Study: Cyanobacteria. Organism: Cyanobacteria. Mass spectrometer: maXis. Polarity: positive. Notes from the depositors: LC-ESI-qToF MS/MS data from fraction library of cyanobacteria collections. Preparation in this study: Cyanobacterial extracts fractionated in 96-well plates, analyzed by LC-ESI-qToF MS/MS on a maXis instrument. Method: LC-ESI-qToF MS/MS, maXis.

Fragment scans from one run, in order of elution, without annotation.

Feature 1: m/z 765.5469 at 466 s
183.1390:534|217.1964:561|226.9535:616|247.2019:711|250.1741:711|257.2305:999|267.0616:807|301.1460:629|319.2205:711|320.2240:561|383.2845:534|426.9114:574|434.2833:588|462.2382:739|494.3917:534|495.2752:561|566.9052:602|607.4349:752|618.8187:698|621.8672:629|640.5225:534|670.8381:616|680.5693:602|690.8937:602|691.4849:561|703.8279:629|712.3970:547|729.8627:574|735.8647:670|740.3798:698|741.8155:698|753.0350:629|754.3956:656|762.5806:848|763.0353:711|763.4990:574

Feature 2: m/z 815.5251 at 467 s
95.0840:224|109.1003:209|175.1440:199|226.9596:219|244.0484:194|265.9601:189|268.0934:403|270.1047:204|275.2381:229|310.2559:234|321.2256:204|365.8102:194|405.2427:189|417.2008:268|452.8258:199|463.2614:244|465.2083:204|478.2843:224|542.3259:999|543.3251:422|641.4446:259|673.4025:219|679.8738:194|702.3714:253|716.4666:199|730.7824:209|746.7348:204|750.4213:263|753.8654:224|797.5858:268|804.1868:204|811.4954:249|812.5083:239|813.3845:204|813.5093:204|815.5147:616

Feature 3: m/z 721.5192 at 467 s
158.9594:418|207.1373:398|226.9533:826|241.1527:459|254.8925:479|291.1925:418|306.1848:449|307.0142:540|307.2060:408|337.1740:418|383.1086:469|389.2136:449|423.3120:428|448.1532:489|455.8541:428|456.8699:540|467.5672:428|496.2646:653|525.3648:418|545.2240:408|547.4150:428|557.4254:469|559.0900:408|561.4426:999|563.5224:489|650.8655:418|652.2402:418|656.3486:530|681.3826:500|684.8585:479|687.3556:438|698.9302:428|699.8724:561|710.9065:469|714.3893:489|719.4102:408

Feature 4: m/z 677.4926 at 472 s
151.1415:20|158.9673:17|161.1292:20|226.9531:20|265.9593:16|266.1649:18|276.2364:20|309.2754:16|317.1971:19|339.1365:17|339.2758:17|353.2258:16|379.8249:21|409.4004:21|450.2718:17|466.5318:17|473.2750:16|525.1791:18|528.8480:21|565.3584:17|610.3280:16|612.9564:16|616.5241:23|617.3596:17|642.1964:16|650.2661:16|650.3423:20|657.7838:16|665.8735:20|666.4034:18|673.8318:21|674.2245:18|674.5294:23|675.1033:19|675.1498:22|677.4830:999

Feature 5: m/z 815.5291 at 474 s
158.9699:199|195.0040:195|197.0828:207|203.1840:169|204.1810:190|268.0956:148|269.0953:203|273.2214:178|292.9007:178|323.1694:186|330.7085:174|339.1293:182|381.2382:174|388.1906:169|394.7351:157|437.2294:178|445.2562:186|457.2715:212|483.2510:169|515.3286:152|539.2888:195|540.8845:157|542.3241:999|543.2477:152|543.3317:487|548.2411:237|619.7457:169|664.1595:207|726.7592:169|759.0776:165|764.6810:148|776.3931:161|777.2824:203|781.5383:144|783.4837:169|804.8597:203

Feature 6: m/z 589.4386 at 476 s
153.1226:24|161.9220:19|173.0867:26|229.1420:19|272.1172:22|276.2796:19|277.2100:20|303.1911:19|322.0613:23|337.2719:19|356.2060:31|373.9406:24|389.8968:19|390.4684:19|395.2930:24|398.8980:27|405.9768:26|448.7699:21|454.1574:22|465.2176:23|480.2762:21|486.2176:31|498.3299:19|509.2070:22|521.9188:19|523.3111:20|527.1242:25|533.7247:26|540.3663:26|569.4421:27|571.3086:22|573.4241:24|579.3668:31|586.4759:22|587.3104:38|589.4305:999

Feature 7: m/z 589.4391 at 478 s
117.0914:12|147.0011:17|191.1105:15|213.0081:18|232.1223:15|253.9601:12|258.2343:16|261.1015:15|293.2383:17|306.2520:13|307.2176:12|315.0319:16|339.3018:13|393.2145:14|403.8465:14|405.1313:12|421.2563:13|435.1764:12|437.2048:18|438.8501:12|439.3464:15|448.2390:14|458.9204:12|479.3261:13|485.2792:16|487.9045:15|524.8468:14|527.7690:15|531.8323:15|547.1796:13|553.7682:13|573.3848:15|583.8452:12|587.3179:13|587.4575:23|589.4309:999

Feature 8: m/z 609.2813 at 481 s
253.1799:64|279.1880:59|315.0489:56|355.1244:65|362.9305:67|422.2486:80|423.2512:63|454.2330:90|459.2263:64|468.8556:60|472.2304:71|475.2122:55|476.2182:79|477.7055:55|486.2113:68|493.1180:60|500.2725:63|503.2438:106|504.2456:123|505.2303:55|508.2545:65|515.2582:68|518.2350:94|520.2370:68|522.3000:64|531.2345:151|547.2622:64|549.0795:55|550.2576:187|559.2338:120|560.2396:78|561.6727:57|589.8707:68|606.3414:65|606.4395:72|609.2737:999

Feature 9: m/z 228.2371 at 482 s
70.0476:45|98.0960:52|100.9291:45|145.9291:68|156.8859:71|163.9395:41|171.1409:51|188.8549:62|196.1194:54|210.2279:46|219.0684:65|226.2033:74|228.2337:999

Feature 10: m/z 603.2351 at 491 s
125.0970:333|158.9693:427|224.9994:297|254.1366:348|257.2299:391|288.9314:369|291.1785:318|301.1453:340|316.8914:333|331.9608:326|354.3140:311|421.3485:384|433.1135:376|433.1425:348|434.7635:362|455.4842:405|481.1995:340|482.2094:384|482.9824:318|487.2585:348|497.0493:326|498.2018:999|499.2100:601|512.1765:340|527.2020:622|532.8724:326|544.7962:348|548.2048:326|550.1841:369|553.1760:326|554.4499:369|557.2700:304|572.3011:369|573.4301:398|599.3572:333|600.4101:311

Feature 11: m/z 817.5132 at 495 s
91.0634:113|95.0860:83|109.1023:88|121.0676:87|129.0569:92|131.0634:85|147.1287:76|162.0609:80|171.1359:111|183.1393:76|219.0952:92|226.9504:81|257.1774:225|275.2445:78|285.9928:80|305.8403:85|310.2311:78|311.2582:633|312.2606:134|327.2316:78|340.2962:78|401.2167:318|402.2128:134|493.3900:999|494.3974:129|539.2776:87|577.5178:95|619.4305:120|637.4254:313|637.4984:80|638.4349:249|655.4294:104|656.4489:118|799.4984:138|814.5876:97|815.5128:198

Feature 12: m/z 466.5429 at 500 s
133.0806:696|185.1156:651|220.9341:666|221.1383:832|224.1108:681|229.0750:681|242.2803:636|243.0448:954|262.9207:727|264.9415:620|265.1294:878|265.9641:741|281.9144:620|284.2987:636|289.1008:651|293.1418:908|312.6649:817|324.2284:696|327.9409:620|334.9374:741|335.1743:681|336.6516:756|367.2003:696|368.1850:772|369.1250:908|404.1970:756|411.4879:802|431.7480:651|435.2785:620|443.7485:711|444.7259:620|444.7595:878|463.2911:999|463.7819:908|464.2465:832|464.8044:756

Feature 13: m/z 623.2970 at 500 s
176.0946:451|189.1668:558|201.1628:441|311.2658:529|365.3150:382|373.1855:509|471.2712:421|476.2109:402|476.2791:470|477.2829:558|478.2441:382|485.7905:509|493.2144:441|504.2118:392|504.2486:480|504.3308:411|507.3433:548|512.2549:460|521.2476:597|531.2316:578|533.2581:607|534.2605:460|549.2466:470|550.2645:539|551.2057:470|551.2615:999|553.2839:451|557.0166:441|558.2574:402|559.2334:891|578.2540:509|585.3589:392|605.2839:451|608.2877:568|619.4332:578|620.2173:460

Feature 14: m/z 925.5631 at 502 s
135.1158:100|215.1216:112|226.9543:94|227.1304:104|233.1355:114|264.9806:92|296.9984:96|310.1189:106|311.2626:90|311.9231:106|329.0992:92|470.1878:98|538.2990:94|545.4243:94|554.2820:100|579.2409:96|603.4482:154|657.3446:144|657.3950:129|672.3378:90|691.4636:94|694.3345:96|702.4817:92|759.8495:108|845.2320:90|851.2429:104|854.5709:110|882.4564:110|884.5388:90|886.3510:94|907.4685:102|922.0167:162|922.5261:96|923.0170:320|923.6013:112|925.5513:999

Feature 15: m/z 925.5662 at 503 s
121.0656:269|218.0479:242|257.2210:363|262.9373:237|285.2423:492|291.1965:363|301.1945:214|347.2328:260|365.3081:214|368.6747:242|386.1969:214|433.2637:214|465.3587:214|497.2902:209|539.2882:223|553.2599:358|579.4714:251|627.3937:242|657.3351:418|658.3398:381|671.3257:297|673.3459:427|724.2604:218|762.3101:251|763.4840:395|793.3985:214|853.5804:358|854.5884:251|855.5567:283|858.0979:214|883.5042:441|921.5314:237|921.6049:297|922.0218:999|922.5532:409|923.0170:595

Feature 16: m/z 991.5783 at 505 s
162.0990:197|226.9494:338|241.1004:205|259.0082:254|265.1946:201|311.2597:407|367.1856:201|435.0674:205|453.1815:246|463.1492:226|466.5329:375|492.3006:185|495.7687:254|502.9201:209|535.1685:213|545.2247:250|657.3501:520|658.3527:286|661.3763:218|729.3751:254|810.4636:185|823.4532:254|853.5900:379|905.4827:999|906.4917:358|907.5125:274|917.0869:222|925.5431:475|926.5620:213|927.5570:234|928.5786:274|938.5226:193|943.5383:209|971.0290:185|974.5534:218|976.5714:254

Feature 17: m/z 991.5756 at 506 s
132.9819:352|190.0877:345|226.9469:999|245.1249:373|309.0470:387|316.2116:359|331.2035:352|337.7333:352|345.2211:394|347.1036:422|351.1295:345|410.9793:345|501.3673:387|657.3472:528|743.3701:394|783.4094:767|824.4487:732|841.4433:387|842.4675:366|853.5828:802|854.4561:394|854.5958:429|905.5078:450|906.4707:471|925.5491:535|926.5483:457|937.9725:387|943.5214:338|952.6277:345|973.5125:366|980.4709:352|982.2416:359|983.4957:359|988.4869:345|988.5285:500|989.5497:521

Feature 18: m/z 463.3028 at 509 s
185.1400:586|207.0256:423|225.0474:771|226.9473:445|237.0382:423|239.1480:608|242.2837:358|281.0496:391|379.1455:391|379.1881:695|394.2162:510|419.1619:467|420.9894:478|427.3674:467|429.2291:423|440.2130:521|455.2722:500|461.3522:456|463.2984:999

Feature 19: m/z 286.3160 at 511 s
53.0340:144|116.0702:133|146.1186:126|173.0703:126|183.0659:168|188.9259:133|202.8883:175|203.9869:126|207.0627:151|210.9354:123|220.9333:161|221.2092:172|224.9606:168|238.0257:158|244.0043:140|247.8839:126|248.8877:147|249.1578:123|256.2573:133|262.9560:151|267.1488:133|267.2041:168|268.3048:189|271.2376:147|278.1375:140|284.1725:91|284.2943:999|284.3282:144

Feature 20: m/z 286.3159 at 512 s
127.1488:151|146.1138:235|155.1779:107|156.1862:123|163.0122:118|163.1545:128|165.1588:128|220.9326:187|245.8982:115|268.2960:87|269.3034:118|283.9698:97|284.2953:999|284.3359:212

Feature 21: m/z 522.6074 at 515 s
109.0959:766|121.0587:666|161.1297:832|184.8936:799|187.1520:766|204.8207:682|213.0973:699|221.0583:666|257.2236:766|272.7010:949|289.1413:816|321.0145:649|325.1176:866|327.2024:682|372.2593:732|378.1654:882|379.2460:666|401.6840:666|402.3863:682|408.8034:766|415.6729:666|417.2203:966|427.3013:732|463.2605:749|474.2786:749|489.7551:666|493.2364:783|495.8432:949|499.2971:682|500.3517:732|504.3231:899|505.2831:866|508.5107:666|511.2957:999|520.2769:899|520.5739:749

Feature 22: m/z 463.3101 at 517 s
91.0521:43|95.0859:69|175.0111:55|205.2371:52|218.1418:57|242.2825:55|262.9213:33|263.0566:44|265.9568:49|339.2901:117|391.1720:55|393.2097:57|402.2633:54|405.0544:43|408.7519:46|413.2661:58|419.1666:44|425.2784:79|435.1712:43|437.1414:47|438.2657:55|439.7293:55|442.8315:52|460.7887:66|461.1006:57|461.2973:74|463.3032:999

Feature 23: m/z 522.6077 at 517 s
157.0034:245|184.8912:313|189.0932:306|207.1032:320|244.0546:313|246.0829:306|270.3229:197|288.1038:313|292.1447:258|296.1212:313|306.9030:340|337.1599:245|350.1463:340|371.1741:292|386.1888:306|423.2061:258|432.7050:286|434.2003:299|435.7901:340|439.7460:286|453.2155:299|483.7422:401|493.2948:313|501.8005:258|513.8019:251|519.3152:183|519.8512:333|520.3080:999|520.6002:279

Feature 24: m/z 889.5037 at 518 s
88.0723:356|173.0626:379|173.1228:341|179.0783:341|220.9371:395|226.9533:395|229.0900:341|237.2374:348|285.2376:379|289.0399:348|313.2740:620|320.8934:333|324.9096:364|327.9373:341|331.2615:364|413.3067:356|427.3138:774|429.0971:387|440.3423:333|490.1913:387|531.8487:364|559.2264:333|609.2877:341|610.2183:410|755.3568:348|803.4802:341|809.7941:511|812.5546:356|846.2930:434|850.5060:527|861.5569:550|885.5656:882|886.5330:403|886.5918:418|887.0612:356|887.5574:999

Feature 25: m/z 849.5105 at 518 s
107.0867:229|107.9659:311|119.0872:290|120.0906:219|121.1025:229|139.9941:229|145.0500:265|158.9669:336|173.1333:265|175.1109:260|199.1496:235|226.9520:347|227.9569:240|257.2401:280|263.1950:250|334.0820:219|363.2811:219|373.2239:219|407.2196:214|457.1169:229|493.2885:209|525.2917:214|538.3124:214|547.3222:999|553.1996:209|574.3124:229|578.8408:214|585.4359:224|645.3357:285|645.6846:219|670.5449:352|698.8302:219|723.4105:219|831.5044:224|832.0155:224|847.6573:240

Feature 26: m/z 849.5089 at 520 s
107.0868:228|111.1218:170|131.0918:216|149.1293:211|159.1226:174|170.9797:170|173.1334:203|177.1713:182|183.1389:166|197.1299:178|205.1885:187|218.1622:216|219.1511:166|226.9487:178|241.1158:191|257.2093:207|311.2660:224|313.2953:220|363.2912:406|364.2877:203|495.1039:166|534.2707:178|547.3238:999|548.3183:572|566.1574:174|571.3214:195|575.2098:236|581.2469:174|584.2283:182|623.4509:170|645.3665:187|711.4193:178|753.4604:207|811.4493:174|834.4692:195|847.4926:187

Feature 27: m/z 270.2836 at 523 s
90.9802:43|97.1015:37|111.1158:49|137.1294:49|155.0472:38|158.9693:58|162.9900:59|182.1039:39|187.0738:47|199.1110:44|201.0422:57|214.9296:39|217.8896:43|230.0860:54|230.8928:51|240.8848:48|246.8990:37|270.2815:999

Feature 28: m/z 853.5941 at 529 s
123.1149:149|171.1175:162|226.9442:128|244.0853:131|255.2135:128|265.1068:125|275.2343:128|362.9679:133|363.2857:214|383.1786:120|419.3208:120|422.2275:139|524.3024:120|531.3165:125|547.3242:999|548.3226:337|549.2839:115|549.3318:144|581.2328:183|584.2134:133|597.3275:115|668.5450:115|670.5535:136|687.3423:115|713.7511:125|725.3914:144|775.3375:128|804.7444:120|823.5123:125|830.4490:125|831.4760:123|837.5362:165|841.4282:131|850.5354:188|851.4624:502|851.6135:204

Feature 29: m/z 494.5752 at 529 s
95.0799:758|151.1118:758|162.0582:948|210.1097:965|226.9519:861|245.2278:775|288.9249:465|296.1002:724|305.1096:672|305.1548:740|307.1293:740|312.0142:620|315.1685:827|318.7899:740|333.1712:620|344.1460:740|355.1914:827|375.1797:655|375.3301:620|383.8335:603|393.1539:706|395.2521:913|403.2413:861|424.8879:568|435.8102:603|436.7663:999|453.2784:930|464.1822:861|466.6940:603|468.0020:775|475.1635:672|484.7777:620|488.2501:620|492.5398:551

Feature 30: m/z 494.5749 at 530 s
121.1004:562|173.1307:577|189.0629:796|193.0241:686|198.8801:562|223.0603:671|242.2900:609|243.2838:655|249.1258:765|257.2333:718|259.1073:609|270.3105:733|288.9256:625|307.1189:811|311.1886:593|360.6663:811|411.8152:671|424.1929:703|443.7402:593|451.2722:765|453.0751:733|488.7649:686|492.5432:999|492.7903:733

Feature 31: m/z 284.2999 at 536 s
89.0575:833|97.1011:652|113.0602:680|113.9762:666|127.1488:555|144.1334:555|169.1937:680|171.1435:708|173.9827:500|174.1035:680|176.8877:486|177.1605:514|180.1478:611|191.1813:583|196.9760:638|205.0144:708|209.1097:611|210.1268:638|213.1815:555|214.2231:638|215.8955:666|216.9291:902|225.8451:791|240.1460:500|241.9227:638|244.1722:514|247.2419:666|251.0400:652|256.1203:694|262.2723:514|265.2467:486|266.2582:721|278.9148:500|282.1683:500|282.2816:999

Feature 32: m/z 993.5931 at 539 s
169.0517:311|179.1212:311|226.9549:925|242.9272:365|257.2177:378|347.0946:601|371.2815:317|401.2421:398|422.1341:412|422.2404:331|430.9084:486|495.4100:554|531.1980:365|659.3549:587|660.3617:371|675.4233:351|715.2790:344|769.3983:365|825.4205:439|853.5668:385|865.4900:999|866.5018:547|867.5038:452|905.5168:338|906.5291:533|924.5699:466|929.5723:878|930.5703:412|947.5355:743|948.5493:682|950.5482:385|973.0831:338|975.5341:473|976.5582:567|989.4797:344|991.5536:533

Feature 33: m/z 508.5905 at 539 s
129.0683:61|147.1166:77|165.0185:71|169.0802:94|170.9902:71|176.9993:79|201.0023:59|214.9846:67|239.0621:72|254.2832:67|256.3004:52|257.2464:69|270.3206:61|285.1353:81|297.1083:77|316.7893:59|344.6599:64|345.6508:67|357.2090:66|371.3314:67|377.1528:67|416.2176:67|417.2292:83|460.7717:62|464.2510:74|506.2858:77|508.5829:999

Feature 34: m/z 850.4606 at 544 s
154.1388:523|176.1187:571|189.1535:381|209.0786:400|226.9499:409|228.9640:381|242.2144:438|258.2339:362|276.2296:400|288.9998:466|289.2534:371|313.2723:419|314.2723:438|322.2289:400|348.2757:428|351.2646:438|363.2919:609|364.2848:428|441.7811:409|455.2845:409|457.1222:381|468.2785:514|475.3293:409|521.4273:381|540.2546:390|547.3248:999|582.2335:447|584.2338:447|586.4700:390|669.5451:371|673.3872:381|702.9045:381|807.4527:390|810.5162:390|835.5170:381|838.5112:438

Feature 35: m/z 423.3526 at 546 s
135.0530:292|150.0223:306|153.0603:321|185.0069:321|198.1394:372|202.0159:386|218.9237:270|220.9397:999|226.9492:284|257.1913:306|288.1467:306|288.9207:547|308.8366:284|311.2371:277|324.0916:372|329.1756:262|337.1039:284|338.8675:270|350.1599:262|358.7140:408|370.3336:284|381.9478:299|390.3169:328|395.2553:292|405.2933:255|412.2950:313|413.2129:292|420.2769:423|420.3923:270|421.2197:430|421.3438:262

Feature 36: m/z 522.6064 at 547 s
187.0537:606|212.9779:372|226.9468:446|250.1575:468|270.3133:999|306.8950:404|313.1290:383|345.0209:478|388.2201:510|390.3720:372|396.3006:585|424.3355:414|432.7071:510|436.7488:383|440.5169:393|441.2190:404|443.2639:457|446.2415:372|453.7480:574|473.2079:446|499.1407:372|511.4659:383|519.3232:383

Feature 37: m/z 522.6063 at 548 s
270.2709:258|270.3234:470|289.2495:245|297.2174:258|298.8563:317|300.1514:298|310.1114:284|312.0100:304|317.9054:251|320.1306:403|326.1554:304|365.2424:278|371.1656:265|375.2372:265|377.2949:271|381.1707:324|388.8583:251|404.8451:251|417.2364:443|423.3443:496|424.1801:377|425.3204:258|442.3531:317|451.2590:245|459.3277:291|470.2517:311|479.3108:278|485.3296:298|499.7951:337|503.3386:298|503.7763:278|509.3936:245|519.3475:370|520.5283:284|520.5772:999|520.7903:410

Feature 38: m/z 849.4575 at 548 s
99.0405:303|119.0828:242|121.0630:351|157.1152:248|171.1226:236|199.1270:272|288.9178:285|292.2392:272|294.2500:303|295.1657:279|339.2802:242|342.2210:254|343.2195:291|371.1848:254|401.2012:248|415.5104:242|509.2678:272|522.4351:351|539.2867:285|547.3163:999|547.3820:254|552.5113:272|554.3076:272|555.2092:297|644.8751:260|666.4724:297|805.5682:266|811.4253:254|813.4681:272|814.0466:266|814.5067:303|827.4113:254|827.5717:291|828.4479:381|846.4807:291|847.5127:285

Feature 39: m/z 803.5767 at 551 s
76.1084:72|149.1219:89|153.0580:84|158.9593:72|185.0451:89|199.1495:88|216.1793:86|226.9499:70|230.1937:79|245.2277:131|263.2369:74|280.8860:77|311.2656:91|337.2652:86|339.2933:132|359.1821:79|362.9184:72|385.1757:84|496.3618:76|500.4317:79|511.2866:77|523.3251:279|524.3215:112|541.2807:74|551.3052:77|567.3072:117|643.5014:76|660.3671:86|662.8909:72|674.3930:86|677.3681:76|716.3531:74|717.4147:107|718.4321:100|753.0061:100|803.5662:999

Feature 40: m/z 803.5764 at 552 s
135.0811:201|161.1323:237|199.1469:181|226.9833:217|275.2345:177|336.2538:205|339.2914:409|340.2955:189|375.2494:189|385.2332:177|386.2315:365|418.2906:217|430.9009:233|433.3046:197|442.2366:201|463.1828:193|508.8151:209|519.2893:201|520.3091:177|521.3109:718|522.3145:297|522.5952:181|523.3202:999|524.3298:277|525.3445:229|526.3416:189|561.4562:209|563.4518:181|602.5096:189|670.8907:185|677.3864:257|734.0457:197|748.7313:189|758.4235:189|786.6398:197|801.4849:409
